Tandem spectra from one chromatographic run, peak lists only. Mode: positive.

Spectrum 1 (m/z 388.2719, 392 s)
328.871 100
155.992 96
266.996 92
385.371 76
250.123 74
332.915 72
283.172 66
225.244 56
379.878 50
226.998 46
224.823 28
224.057 20

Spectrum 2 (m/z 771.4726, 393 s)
771.483 100
702.885 27
630.303 25
695.589 24
226.962 23
331.395 23
679.220 23
307.963 22
508.308 22
498.889 21
686.376 21
701.096 21
634.881 20
347.165 20

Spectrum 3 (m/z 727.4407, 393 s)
727.451 100
207.097 37
270.189 35
125.101 34
315.119 32
724.385 32
698.537 31
694.345 31
199.146 30
189.161 29
725.525 28
128.957 27
243.122 27
708.297 26

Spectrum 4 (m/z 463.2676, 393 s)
461.181 100
139.077 96
208.109 96
262.056 92
183.111 86
345.165 86
349.167 86
360.715 80
435.224 80
147.007 73
337.265 73
419.182 73
460.203 69
188.067 65

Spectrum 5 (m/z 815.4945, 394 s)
815.505 100
729.410 30
767.887 18
618.324 16
331.182 15
730.401 15
226.957 14
761.514 14
491.303 14
423.185 13
635.435 13
757.526 13
237.212 12
366.198 12

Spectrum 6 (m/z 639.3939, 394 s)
635.967 100
388.307 72
226.950 69
165.082 67
184.074 67
140.081 65
338.916 65
184.893 63
171.070 60
189.123 60
125.099 59
567.314 56
213.100 55
391.187 55

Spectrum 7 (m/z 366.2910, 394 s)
349.279 100
348.296 65
350.281 45
219.074 44
275.204 43
123.079 39
212.197 37
307.150 35
366.293 35
326.213 34
305.134 31
321.296 31
220.103 30
303.273 30

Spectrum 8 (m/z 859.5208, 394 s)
702.208 100
857.527 85
854.988 83
355.949 82
720.805 76
750.798 74
699.795 72
734.398 72
257.076 69
152.831 67
857.586 67
314.240 65
727.828 65
625.326 63

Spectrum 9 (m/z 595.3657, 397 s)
509.264 100
593.332 71
127.043 59
431.223 59
557.182 59
331.171 57
362.960 52
155.063 51
382.906 51
345.162 49
399.107 49
497.063 49
469.244 48
441.279 46

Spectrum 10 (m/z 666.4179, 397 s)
184.074 100
664.405 32
104.111 26
580.022 26
385.465 25
475.224 25
132.988 25
254.222 24
226.950 24
161.096 22
321.171 21
646.991 21
541.564 21
595.384 21

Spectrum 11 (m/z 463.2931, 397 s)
463.300 100
171.065 15
460.276 12
461.289 12
458.160 11
193.087 10
461.365 9
349.204 9
199.169 8
313.203 8
180.145 7
225.866 7
355.698 7
349.319 6

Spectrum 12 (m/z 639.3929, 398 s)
553.300 100
92.000 98
188.070 95
199.090 94
273.968 85
158.956 84
560.292 81
545.202 74
556.792 74
135.127 73
168.025 73
218.073 73
306.129 73
269.048 71

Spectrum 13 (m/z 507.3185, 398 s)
421.222 100
140.086 60
131.090 45
226.950 45
206.133 44
138.114 43
262.291 43
505.239 43
237.930 42
306.878 42
259.129 41
381.194 41
277.156 37
409.303 36

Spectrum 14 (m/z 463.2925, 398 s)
306.028 100
338.166 100
215.093 96
135.115 91
391.865 91
111.048 89
213.167 85
200.094 84
218.750 84
307.195 82
377.199 82
335.156 76
294.930 71
339.157 71

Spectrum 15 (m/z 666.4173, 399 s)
184.074 100
184.096 93
664.460 86
191.872 79
226.953 78
498.880 76
530.803 69
563.301 69
663.379 67
412.001 66
503.331 66
158.966 64
303.155 64
462.880 64

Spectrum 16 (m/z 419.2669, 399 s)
419.273 100
257.188 19
350.235 18
350.883 18
361.313 17
112.051 16
374.294 15
217.075 14
349.230 14
321.243 13
405.298 13
414.899 12
397.380 8
388.837 8

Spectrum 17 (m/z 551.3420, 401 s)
287.145 100
141.053 92
346.898 90
276.752 87
524.828 87
105.867 79
355.841 79
505.329 79
188.065 76
413.445 70
105.067 67
171.060 65
156.081 63
184.101 63

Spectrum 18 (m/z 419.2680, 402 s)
360.191 100
334.195 94
165.092 85
176.018 84
417.718 74
97.105 73
226.953 73
205.194 68
351.223 68
152.183 66
188.095 66
190.175 66
248.163 64
377.250 64

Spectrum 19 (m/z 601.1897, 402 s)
267.071 100
424.948 92
473.297 74
182.095 72
225.101 67
529.004 66
466.231 62
461.768 59
582.379 57
526.284 56
430.914 52
506.901 51
393.249 49
503.323 49

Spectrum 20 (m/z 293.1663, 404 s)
226.953 100
158.967 84
291.231 59
274.232 58
287.064 58
243.107 54
291.200 52
181.041 48
291.094 45
235.011 40
291.148 37
232.106 36
203.147 33
249.180 31

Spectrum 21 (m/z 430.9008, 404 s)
360.969 100
305.684 87
226.949 86
103.963 71
321.219 70
226.969 68
429.284 67
191.060 62
391.208 62
401.247 59
385.243 56
383.460 49
227.953 48
363.242 48

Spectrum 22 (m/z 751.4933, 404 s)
226.951 100
177.158 90
345.200 90
391.275 87
335.215 83
505.223 83
744.879 83
749.440 83
430.918 75
439.217 75
569.422 75
593.319 75
609.086 75
378.891 71

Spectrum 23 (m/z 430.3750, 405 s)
312.299 100
253.167 96
388.653 92
428.715 90
333.199 80
226.950 76
314.837 61
235.017 57
294.941 53
377.350 53
428.163 51
388.684 27

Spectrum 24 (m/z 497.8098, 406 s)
226.955 100
495.335 53
305.186 44
119.083 39
494.977 38
478.320 37
362.923 35
478.280 35
311.220 34
294.941 31
427.167 25
309.212 20
435.458 20
479.278 19

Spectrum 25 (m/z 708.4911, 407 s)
706.388 100
708.490 40
653.187 38
643.821 35
226.944 35
704.446 34
435.175 32
546.396 29
266.901 29
577.753 29
473.265 27
293.131 26
334.158 26
691.381 26

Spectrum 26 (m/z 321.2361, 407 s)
319.221 100
158.989 70
307.253 70
319.131 70
279.194 68
318.388 64
283.262 48
207.899 45
217.137 45
171.844 34
318.814 34
262.182 21
225.928 14

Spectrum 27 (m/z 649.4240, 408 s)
166.083 100
226.956 90
135.002 87
461.356 75
344.068 72
635.415 70
493.360 68
529.314 67
632.448 65
311.016 62
305.199 58
453.304 58
621.812 57
189.120 55

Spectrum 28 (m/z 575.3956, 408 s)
432.480 100
430.921 96
504.277 96
303.893 82
461.822 82
545.396 82
321.046 80
270.290 63
304.348 59
491.289 59
226.968 57
391.167 53
428.709 49
257.226 37

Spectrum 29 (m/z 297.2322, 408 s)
158.961 100
200.080 50
249.107 43
208.939 41
227.952 40
251.131 38
245.240 31
134.962 21
277.271 16
283.085 5

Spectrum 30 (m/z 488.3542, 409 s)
226.948 100
333.042 100
327.242 94
473.239 88
426.356 86
401.153 84
455.378 70
453.342 68
319.312 62
220.936 60
463.239 56
363.362 28
336.264 22

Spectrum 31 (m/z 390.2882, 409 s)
177.113 100
197.054 92
299.063 83
352.309 79
365.235 75
201.126 66
387.743 66
271.031 64
281.056 64
289.172 64
378.204 64
388.755 64
350.809 57
338.725 53

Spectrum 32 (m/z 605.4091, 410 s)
226.947 100
324.863 97
135.002 81
207.111 74
603.356 74
137.131 70
203.058 70
322.922 70
273.151 67
339.202 63
122.101 61
600.144 56
602.428 56
461.802 54

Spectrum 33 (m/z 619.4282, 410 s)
501.279 100
341.210 84
474.921 82
96.045 80
297.180 80
591.124 78
371.193 76
533.816 76
474.353 75
617.297 73
617.374 71
390.286 69
449.338 69
617.424 69

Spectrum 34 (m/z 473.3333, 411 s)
198.058 100
105.071 98
208.123 85
471.255 79
409.307 73
233.114 71
455.379 71
336.925 67
457.364 60
435.362 56
207.862 52
323.129 27
439.299 25
238.188 12

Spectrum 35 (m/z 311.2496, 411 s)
311.253 100
156.988 41
109.102 38
205.122 38
291.240 35
93.068 34
309.135 34
227.040 32
293.240 31
291.277 30
229.970 18

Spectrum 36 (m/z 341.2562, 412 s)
285.195 100
331.848 70
251.102 68
280.912 57
85.013 47
272.191 36

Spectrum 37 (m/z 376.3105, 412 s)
348.694 100
158.182 76
238.910 74
344.688 59
184.887 54
310.202 44
315.235 44

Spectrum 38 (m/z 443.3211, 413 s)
410.249 100
331.065 88
262.907 86
409.298 82
374.982 76
440.275 74
325.275 69
322.210 65
376.313 63
262.120 61
374.898 57
368.975 55
441.349 53
378.057 43

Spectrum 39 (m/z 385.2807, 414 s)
385.286 100
349.230 25
300.179 24
213.161 22
328.009 22
231.139 20
235.132 19
383.283 19
350.857 17
195.083 15
382.804 15
363.677 14
383.389 4

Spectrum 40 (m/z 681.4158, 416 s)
679.406 100
493.329 93
625.794 83
135.057 79
331.884 79
633.355 79
677.883 69
610.922 59
345.184 56
410.854 56
179.118 54
663.444 54
441.354 51
539.144 50

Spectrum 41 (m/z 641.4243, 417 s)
95.087 100
215.144 52
598.370 52
633.886 49
163.083 48
325.225 45
536.384 44
183.076 43
284.866 43
288.928 43
525.789 43
638.388 42
435.345 41
356.870 40

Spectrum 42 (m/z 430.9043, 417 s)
226.948 100
194.101 41
312.288 38
391.207 34
213.047 33
347.132 32
357.148 32
360.265 29
363.199 29
428.376 29
271.138 28
371.193 27
429.315 26
298.327 24

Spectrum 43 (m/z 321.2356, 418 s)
321.236 100
135.053 26
125.132 24
245.202 24
210.092 22
243.286 19
186.018 18
319.152 15

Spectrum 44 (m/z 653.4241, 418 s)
605.346 100
414.849 97
651.419 86
313.196 84
524.348 84
651.352 82
205.159 77
467.266 75
159.084 74
260.139 72
294.940 72
431.276 72
552.344 72
639.329 70

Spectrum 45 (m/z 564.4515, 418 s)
294.933 100
89.014 91
135.080 91
547.370 91
135.053 85
188.906 85
392.905 82
445.822 82
440.969 74
488.171 74
531.752 74
411.282 72
292.903 70
369.871 70

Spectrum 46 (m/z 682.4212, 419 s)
679.334 100
493.343 95
482.191 92
237.218 85
242.926 85
455.357 82
147.084 79
639.324 79
364.953 74
102.025 72
679.431 71
527.324 69
176.110 67
224.930 67

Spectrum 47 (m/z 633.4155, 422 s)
430.920 100
226.950 98
566.886 65
629.824 51
230.931 47
326.904 41
476.240 41
401.186 40
348.189 39
443.133 39
162.943 38
388.829 38
289.239 37
118.926 36

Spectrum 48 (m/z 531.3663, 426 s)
451.311 100
320.184 91
226.952 78
303.166 74
480.585 74
529.223 72
332.922 69
511.337 69
529.359 69
184.152 64
359.684 62
229.011 57
319.184 57
452.313 55

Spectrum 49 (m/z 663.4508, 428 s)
160.120 100
262.927 75
267.201 74
550.359 71
334.188 67
134.997 64
637.299 62
418.315 61
661.864 60
439.362 58
586.261 58
618.245 58
653.407 57
158.962 56

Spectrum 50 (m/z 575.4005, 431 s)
575.409 100
432.903 57
569.374 51
276.934 44
348.257 43
447.269 40
502.800 39
551.372 38
397.350 33
463.197 33
565.851 33
159.034 32
186.124 32
370.653 30

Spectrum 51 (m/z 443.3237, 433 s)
374.295 100
260.175 89
157.110 83
337.215 71
355.294 71
128.953 70
102.090 68
321.144 68
423.277 65
441.335 65
437.771 62
423.338 60
305.723 57
427.365 56

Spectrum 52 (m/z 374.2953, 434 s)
372.218 100
263.144 86
283.773 83
372.307 74
372.157 71
357.315 62

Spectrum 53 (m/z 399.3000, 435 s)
287.155 100
149.942 98
299.225 98
239.145 89
316.772 33
351.701 26
175.177 13
267.279 13

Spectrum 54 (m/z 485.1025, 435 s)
321.247 100
307.325 96
482.250 94
367.850 88
467.311 88
397.381 84
474.822 82
467.355 73
156.973 65
270.985 65
284.984 65
277.181 63
483.374 63
453.365 59

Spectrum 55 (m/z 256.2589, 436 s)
173.141 100
211.106 80
218.974 78
213.920 77
205.077 75
111.115 70
222.745 67
125.135 59
254.136 48
214.917 45

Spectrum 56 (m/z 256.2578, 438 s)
215.816 100
178.993 77
237.191 76
199.200 69
214.756 69
197.026 68
130.121 66
215.034 53
140.959 48
145.969 48
219.159 48
135.113 47
204.078 45

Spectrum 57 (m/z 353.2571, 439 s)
331.303 100
338.346 64
335.298 48
98.047 46
313.292 46
321.322 46
351.257 44
257.243 41
129.075 40
251.195 35
113.081 34
336.305 34
332.298 32
239.092 31

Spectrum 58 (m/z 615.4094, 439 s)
135.041 100
133.108 90
612.893 82
327.179 79
352.317 73
299.159 71
320.227 71
461.263 68
523.297 66
481.253 60
477.171 58
573.937 58
613.388 55
327.293 53

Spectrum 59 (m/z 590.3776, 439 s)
345.133 100
190.098 94
545.365 90
280.856 88
588.387 76
392.937 71
267.120 69
587.383 69
261.181 63
305.172 57
544.371 57
400.983 55
546.253 51
151.075 49

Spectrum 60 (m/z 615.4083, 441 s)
615.416 100
374.352 68
612.405 60
344.904 52
257.109 49
437.187 49
297.246 48
383.218 47
591.381 46
133.069 45
434.325 42
516.192 41
613.573 39
423.325 38

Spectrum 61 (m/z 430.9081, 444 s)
226.954 100
294.942 26
176.829 24
157.992 22
428.249 21
228.961 20
126.931 17
255.188 16
429.321 14
184.883 13
298.018 10
229.244 10
255.220 10
279.241 10

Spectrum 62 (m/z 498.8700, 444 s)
158.967 100
226.951 85
362.936 56
231.213 55
495.832 51
497.317 46
496.763 44
461.482 41
453.275 40
446.256 39
465.819 38
294.941 37
430.908 37
489.281 35

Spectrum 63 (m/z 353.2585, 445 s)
335.293 100
331.307 95
302.678 55
295.271 51
305.284 51
313.295 48
330.763 47
179.174 45
332.299 44
195.212 40
266.028 39
351.217 39
153.164 38
334.305 38

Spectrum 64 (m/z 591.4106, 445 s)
411.361 100
429.371 28
412.363 26
591.418 18
231.125 11
231.059 10
439.029 9
589.347 9
413.361 9
91.054 9
107.054 9
109.102 9
209.087 9
171.118 9

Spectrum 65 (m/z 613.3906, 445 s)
338.847 100
223.150 88
217.105 85
275.189 85
450.294 81
538.273 75
462.928 67
227.126 65
528.364 65
457.178 63
119.087 62
374.310 56
569.261 50
393.301 35

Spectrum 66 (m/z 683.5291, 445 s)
681.424 100
497.299 35
680.458 34
173.097 29
211.158 27
341.277 26
679.674 26
681.360 24
353.258 23
680.369 23
111.078 22
613.401 22
483.168 22
596.873 21

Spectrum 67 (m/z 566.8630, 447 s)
226.951 100
362.925 63
328.057 57
566.861 53
429.222 52
430.911 50
233.123 49
279.178 49
235.127 48
431.923 48
565.335 48
270.285 44
498.904 44
504.364 44

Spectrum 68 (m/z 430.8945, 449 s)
226.949 100
429.316 43
388.287 40
109.098 32
265.145 28
429.225 28
296.950 27
410.149 23

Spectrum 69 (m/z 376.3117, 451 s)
175.965 100
211.134 75
374.305 61
287.208 52
164.076 48
374.240 43
232.072 41
337.166 36
189.109 25
242.914 20
285.249 7

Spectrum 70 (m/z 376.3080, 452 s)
214.040 100
291.679 100
226.950 85
306.896 85
356.720 85
122.923 83
346.203 60
269.212 52
150.152 44
340.057 40
374.275 38
292.890 29

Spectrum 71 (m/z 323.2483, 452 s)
149.134 100
170.041 91
299.907 82
264.178 76
321.240 69
282.908 64

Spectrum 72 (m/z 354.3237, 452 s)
336.325 100
319.301 75
75.949 63
211.161 51
331.307 45
228.193 44
111.115 42
332.318 42
321.254 41
314.149 40
112.853 38
177.166 38
314.283 36
337.322 36

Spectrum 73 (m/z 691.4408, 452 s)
688.446 100
504.386 63
153.043 58
632.365 56
221.109 52
659.915 51
349.681 48
375.223 46
634.890 44
675.451 44
158.969 41
287.186 41
226.953 40
436.202 40

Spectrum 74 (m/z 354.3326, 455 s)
336.325 100
301.295 87
313.296 67
331.307 64
332.317 63
300.914 58
163.147 51
228.199 50
162.943 49
319.303 49
212.208 48
97.111 45
278.294 45
337.330 45

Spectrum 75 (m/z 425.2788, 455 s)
279.231 100
301.222 94
283.099 85
400.385 83
423.288 81
409.058 67
336.028 62
281.253 60
226.947 58
288.915 56
415.329 56
423.190 56
422.302 50
93.900 33

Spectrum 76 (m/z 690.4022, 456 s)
217.120 100
517.381 96
673.357 96
532.314 90
400.903 86
123.115 84
527.010 80
688.391 80
226.953 78
241.085 73
354.888 73
472.119 73
672.366 71
284.799 69

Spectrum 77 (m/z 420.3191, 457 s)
171.141 100
172.142 34
216.929 18
404.306 18
148.144 17
104.125 16
115.075 16
171.190 16
418.389 16
366.366 15
403.322 15
188.795 15
317.395 14
129.981 11

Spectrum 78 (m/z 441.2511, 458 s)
245.078 100
413.720 72
439.266 71
377.327 69
363.017 58
249.922 57
338.092 54
431.244 51
321.154 48
385.817 42
239.231 38
439.337 38
145.095 37
438.962 32

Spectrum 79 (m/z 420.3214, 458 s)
171.137 100
194.931 35
129.088 29
404.298 26
418.307 26
143.880 24
172.147 23
215.989 20
368.189 17
171.837 12

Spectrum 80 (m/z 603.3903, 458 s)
203.990 100
530.818 100
567.324 87
451.235 85
294.937 83
293.213 81
601.490 81
306.192 77
535.367 73
398.802 71
271.260 69
472.323 69
308.904 67
533.398 67

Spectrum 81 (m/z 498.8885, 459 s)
226.955 100
430.914 65
167.077 38
108.934 34
496.292 34
172.056 34
359.775 34
366.926 34
273.217 30
362.923 30
307.297 27
496.807 27
497.361 23
242.911 18

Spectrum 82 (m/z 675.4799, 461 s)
135.007 100
645.282 94
409.207 92
638.460 83
227.124 77
173.141 75
400.369 75
233.062 73
521.314 71
288.911 65
566.893 65
672.872 65
673.321 65
301.204 62

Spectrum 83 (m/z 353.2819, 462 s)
331.307 100
332.298 63
97.050 49
195.095 44
293.206 44
147.087 40
277.239 40
335.316 37
305.242 30
349.312 29
209.230 27
351.324 26
295.279 21
313.295 19

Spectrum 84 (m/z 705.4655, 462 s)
430.915 100
236.141 49
301.218 44
642.328 44
501.257 42
703.528 42
381.210 41
701.903 41
437.187 39
601.705 38
566.902 37
606.793 37
362.922 35
702.462 35

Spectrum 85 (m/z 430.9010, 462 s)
226.953 100
158.961 33
135.051 32
294.940 28
428.277 27
415.195 26
227.957 24
228.948 23
225.214 21
315.194 21
349.282 20
429.333 19
283.246 18
126.938 18

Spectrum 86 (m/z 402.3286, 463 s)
268.964 100
381.323 92
200.948 71
261.860 67
186.793 60
326.800 60
359.300 59
270.104 54
359.273 52
381.191 51
400.306 51
382.381 21
277.993 8

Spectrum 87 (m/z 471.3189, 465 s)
468.796 100
217.133 92
158.972 88
222.048 83
437.354 82
438.395 82
424.075 78
469.285 78
230.801 77
268.817 75
132.989 70
325.280 68
202.158 67
363.168 67

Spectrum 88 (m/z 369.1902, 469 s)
301.220 100
302.204 29
196.970 25
366.138 24
334.297 21
340.229 20
304.123 19
367.125 15
298.826 7
321.861 7

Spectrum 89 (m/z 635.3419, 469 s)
362.936 100
430.912 52
589.335 43
337.145 42
615.320 42
593.377 39
293.169 38
499.152 38
590.336 38
422.883 36
600.359 34
633.418 32
353.229 31
633.542 31

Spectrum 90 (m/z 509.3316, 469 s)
239.240 100
446.731 80
189.123 78
364.244 72
494.246 69
233.153 67
106.953 63
162.048 63
420.896 58
495.347 56
365.289 52
257.253 48
507.365 44
366.686 39

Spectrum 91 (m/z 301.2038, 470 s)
258.254 100
136.117 77
118.090 73
131.108 61
184.890 53
211.094 53
298.306 47
276.255 46
172.824 34
299.342 19
241.134 11
199.094 7

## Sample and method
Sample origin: Homo sapiens
MS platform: maXis
Preparation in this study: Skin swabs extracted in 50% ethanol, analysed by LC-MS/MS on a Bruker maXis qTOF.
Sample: material: facial skin swab; time: day 1
Study: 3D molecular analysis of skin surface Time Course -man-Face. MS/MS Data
